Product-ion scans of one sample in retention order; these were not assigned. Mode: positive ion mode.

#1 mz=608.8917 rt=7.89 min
mz:309.2795 | rel:999
mz:133.0861 | rel:319
mz:310.2821 | rel:250
mz:89.0597 | rel:147
mz:177.1122 | rel:108
mz:155.0708 | rel:84
mz:111.0430 | rel:80
mz:349.1826 | rel:69
mz:265.2515 | rel:67
mz:437.2338 | rel:60

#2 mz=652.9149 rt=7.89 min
mz:309.2792 | rel:999
mz:133.0859 | rel:332
mz:89.0596 | rel:266
mz:310.2840 | rel:255
mz:177.1126 | rel:131
mz:650.3867 | rel:89
mz:650.7165 | rel:82
mz:184.0749 | rel:81
mz:265.1392 | rel:71
mz:257.2261 | rel:65

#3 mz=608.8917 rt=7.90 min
mz:309.2790 | rel:999
mz:133.0863 | rel:271
mz:89.0595 | rel:226
mz:310.2830 | rel:201
mz:177.1133 | rel:100
mz:135.1172 | rel:81
mz:481.2560 | rel:70
mz:393.2084 | rel:69
mz:111.0452 | rel:68
mz:265.2549 | rel:67

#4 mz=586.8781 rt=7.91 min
mz:309.2795 | rel:999
mz:133.0863 | rel:272
mz:89.0598 | rel:230
mz:310.2830 | rel:195
mz:583.3791 | rel:187
mz:584.3856 | rel:157
mz:177.1132 | rel:114
mz:265.2547 | rel:102
mz:155.0706 | rel:98
mz:111.0442 | rel:92

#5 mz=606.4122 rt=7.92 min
mz:309.2794 | rel:999
mz:310.2827 | rel:301
mz:133.0854 | rel:293
mz:89.0601 | rel:204
mz:177.1131 | rel:105
mz:525.2830 | rel:88
mz:111.0437 | rel:85
mz:437.2339 | rel:82
mz:265.2508 | rel:80
mz:121.1016 | rel:76

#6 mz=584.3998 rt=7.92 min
mz:309.2794 | rel:999
mz:133.0867 | rel:348
mz:89.0596 | rel:265
mz:310.2843 | rel:215
mz:177.1129 | rel:106
mz:393.2134 | rel:101
mz:111.0438 | rel:99
mz:283.2627 | rel:93
mz:481.2650 | rel:90
mz:243.1243 | rel:85

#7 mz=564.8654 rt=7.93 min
mz:309.2793 | rel:999
mz:310.2848 | rel:367
mz:133.0865 | rel:300
mz:89.0598 | rel:261
mz:135.1172 | rel:125
mz:111.0446 | rel:125
mz:155.0701 | rel:122
mz:121.1011 | rel:107
mz:265.2524 | rel:104
mz:305.1579 | rel:102

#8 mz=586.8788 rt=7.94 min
mz:309.2795 | rel:999
mz:257.2281 | rel:605
mz:584.3852 | rel:365
mz:133.0875 | rel:330
mz:329.2479 | rel:241
mz:310.2830 | rel:236
mz:89.0594 | rel:220
mz:583.3798 | rel:208
mz:305.1594 | rel:184
mz:437.2370 | rel:149

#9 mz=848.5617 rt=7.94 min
mz:309.2803 | rel:999
mz:329.2481 | rel:564
mz:257.2279 | rel:484
mz:133.0865 | rel:402
mz:310.2837 | rel:204
mz:848.5688 | rel:201
mz:89.0598 | rel:200
mz:177.1128 | rel:183
mz:330.2518 | rel:129
mz:161.1329 | rel:119

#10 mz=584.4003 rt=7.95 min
mz:257.2277 | rel:999
mz:329.2484 | rel:504
mz:309.2794 | rel:409
mz:258.2290 | rel:191
mz:133.0874 | rel:184
mz:89.0592 | rel:164
mz:305.1596 | rel:158
mz:161.1332 | rel:126
mz:175.1476 | rel:102
mz:310.2821 | rel:100

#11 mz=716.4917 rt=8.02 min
mz:257.2272 | rel:999
mz:329.2487 | rel:792
mz:577.5187 | rel:547
mz:309.2811 | rel:481
mz:161.1335 | rel:323
mz:258.2304 | rel:287
mz:184.0737 | rel:276
mz:133.0871 | rel:247
mz:330.2511 | rel:217
mz:578.5247 | rel:147

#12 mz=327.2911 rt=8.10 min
mz:141.0923 | rel:999
mz:151.1131 | rel:899
mz:137.0966 | rel:832
mz:155.1079 | rel:669
mz:165.1293 | rel:567
mz:109.1008 | rel:531
mz:111.0809 | rel:492
mz:95.0861 | rel:477
mz:125.0974 | rel:475
mz:169.1225 | rel:459

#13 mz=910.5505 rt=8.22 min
mz:307.2656 | rel:999
mz:133.0872 | rel:766
mz:910.5572 | rel:743
mz:291.2719 | rel:410
mz:335.2966 | rel:372
mz:177.1140 | rel:335
mz:89.0600 | rel:299
mz:309.2819 | rel:235
mz:323.2602 | rel:229
mz:308.2690 | rel:203

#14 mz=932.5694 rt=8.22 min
mz:133.0873 | rel:999
mz:932.5652 | rel:749
mz:291.2708 | rel:520
mz:177.1142 | rel:441
mz:335.2974 | rel:425
mz:323.2621 | rel:401
mz:89.0603 | rel:371
mz:307.2667 | rel:300
mz:309.2817 | rel:275
mz:221.1396 | rel:153

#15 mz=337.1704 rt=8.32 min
mz:189.0075 | rel:999
mz:174.9913 | rel:727
mz:140.9868 | rel:476
mz:169.0182 | rel:452
mz:199.0042 | rel:413
mz:131.0005 | rel:372
mz:185.0123 | rel:354
mz:191.0024 | rel:330
mz:157.0161 | rel:323
mz:203.0228 | rel:302

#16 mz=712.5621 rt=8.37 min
mz:133.0878 | rel:999
mz:177.1147 | rel:431
mz:89.0606 | rel:416
mz:309.2845 | rel:199
mz:239.1516 | rel:151
mz:184.0773 | rel:138
mz:283.1772 | rel:118
mz:221.1401 | rel:106
mz:195.1252 | rel:99
mz:327.2062 | rel:77

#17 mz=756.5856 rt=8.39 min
mz:184.0755 | rel:999
mz:133.0876 | rel:471
mz:89.0606 | rel:275
mz:177.1148 | rel:224
mz:309.2822 | rel:129
mz:756.5888 | rel:65
mz:283.2663 | rel:59
mz:459.2821 | rel:53
mz:131.0723 | rel:52
mz:175.0997 | rel:51

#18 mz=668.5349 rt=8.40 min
mz:133.0872 | rel:999
mz:89.0607 | rel:452
mz:309.2831 | rel:444
mz:177.1152 | rel:411
mz:283.1776 | rel:158
mz:283.2669 | rel:150
mz:311.2968 | rel:145
mz:239.1519 | rel:125
mz:310.2853 | rel:124
mz:151.0968 | rel:66

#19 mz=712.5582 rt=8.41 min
mz:133.0877 | rel:999
mz:89.0605 | rel:520
mz:309.2833 | rel:448
mz:177.1148 | rel:358
mz:184.0768 | rel:279
mz:283.2667 | rel:206
mz:337.1693 | rel:127
mz:415.2565 | rel:125
mz:221.1398 | rel:114
mz:577.5216 | rel:106

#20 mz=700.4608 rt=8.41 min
mz:700.4653 | rel:999
mz:517.3904 | rel:861
mz:184.0767 | rel:738
mz:641.3868 | rel:571
mz:309.2845 | rel:236
mz:146.9834 | rel:218
mz:642.3879 | rel:212
mz:133.0888 | rel:211
mz:518.3973 | rel:192
mz:697.4485 | rel:182

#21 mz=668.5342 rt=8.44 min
mz:133.0876 | rel:999
mz:309.2834 | rel:700
mz:89.0608 | rel:427
mz:283.2662 | rel:348
mz:177.1144 | rel:307
mz:310.2878 | rel:204
mz:311.2949 | rel:146
mz:371.2317 | rel:124
mz:175.0993 | rel:110
mz:87.0447 | rel:110

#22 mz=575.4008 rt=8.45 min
mz:309.2834 | rel:999
mz:310.2863 | rel:237
mz:133.0875 | rel:129
mz:89.0607 | rel:103
mz:87.0460 | rel:42
mz:247.2463 | rel:42
mz:177.1148 | rel:41
mz:99.0457 | rel:39
mz:121.1022 | rel:36
mz:109.1028 | rel:35

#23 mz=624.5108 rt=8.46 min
mz:622.0349 | rel:999
mz:309.2833 | rel:429
mz:133.0878 | rel:287
mz:89.0608 | rel:183
mz:283.2663 | rel:132
mz:177.1151 | rel:130
mz:310.2864 | rel:104
mz:540.0112 | rel:100
mz:558.0218 | rel:50
mz:327.2065 | rel:41

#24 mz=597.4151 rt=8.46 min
mz:309.2819 | rel:999
mz:310.2870 | rel:205
mz:337.2106 | rel:190
mz:89.0601 | rel:142
mz:133.0879 | rel:93
mz:283.2665 | rel:93
mz:247.2427 | rel:87
mz:177.1143 | rel:75
mz:121.1023 | rel:63
mz:184.0778 | rel:60

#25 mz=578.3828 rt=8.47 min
mz:309.2832 | rel:999
mz:133.0879 | rel:378
mz:310.2875 | rel:256
mz:89.0610 | rel:237
mz:177.1142 | rel:96
mz:283.2665 | rel:83
mz:283.1800 | rel:75
mz:135.1183 | rel:58
mz:87.0462 | rel:55
mz:247.2448 | rel:47

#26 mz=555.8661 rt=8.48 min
mz:309.2832 | rel:999
mz:310.2878 | rel:188
mz:133.0877 | rel:119
mz:89.0605 | rel:66
mz:265.2547 | rel:45
mz:135.1187 | rel:41
mz:121.1025 | rel:38
mz:177.1149 | rel:36
mz:99.0456 | rel:35
mz:311.2917 | rel:31

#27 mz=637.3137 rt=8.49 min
mz:581.2498 | rel:999
mz:637.3128 | rel:381
mz:582.2523 | rel:373
mz:393.0911 | rel:312
mz:525.1874 | rel:308
mz:337.0278 | rel:206
mz:526.1912 | rel:96
mz:147.1189 | rel:73
mz:583.2573 | rel:55
mz:394.0958 | rel:48

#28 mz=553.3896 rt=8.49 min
mz:309.2838 | rel:999
mz:310.2868 | rel:168
mz:133.0883 | rel:121
mz:89.0608 | rel:105
mz:550.6393 | rel:67
mz:135.1198 | rel:64
mz:177.1132 | rel:60
mz:283.2666 | rel:50
mz:551.6436 | rel:47
mz:87.0446 | rel:44

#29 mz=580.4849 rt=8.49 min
mz:309.2838 | rel:999
mz:133.0881 | rel:366
mz:310.2860 | rel:261
mz:283.2673 | rel:237
mz:89.0597 | rel:214
mz:177.1159 | rel:176
mz:95.0861 | rel:94
mz:247.2440 | rel:78
mz:135.1200 | rel:74
mz:109.1029 | rel:73

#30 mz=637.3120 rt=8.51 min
mz:581.2498 | rel:999
mz:393.0912 | rel:397
mz:582.2533 | rel:369
mz:637.3134 | rel:365
mz:525.1860 | rel:357
mz:337.0284 | rel:312
mz:526.1892 | rel:96
mz:147.1191 | rel:84
mz:394.0956 | rel:65
mz:469.1233 | rel:62

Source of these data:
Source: Leptospira
Mass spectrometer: maXis
Sample: extract: 2.5 mL culture volume extracted; method: C18 RP-UHPLC, maXis Impact, positive mode; medium: EMJH
Keywords: seed grants, leptospira
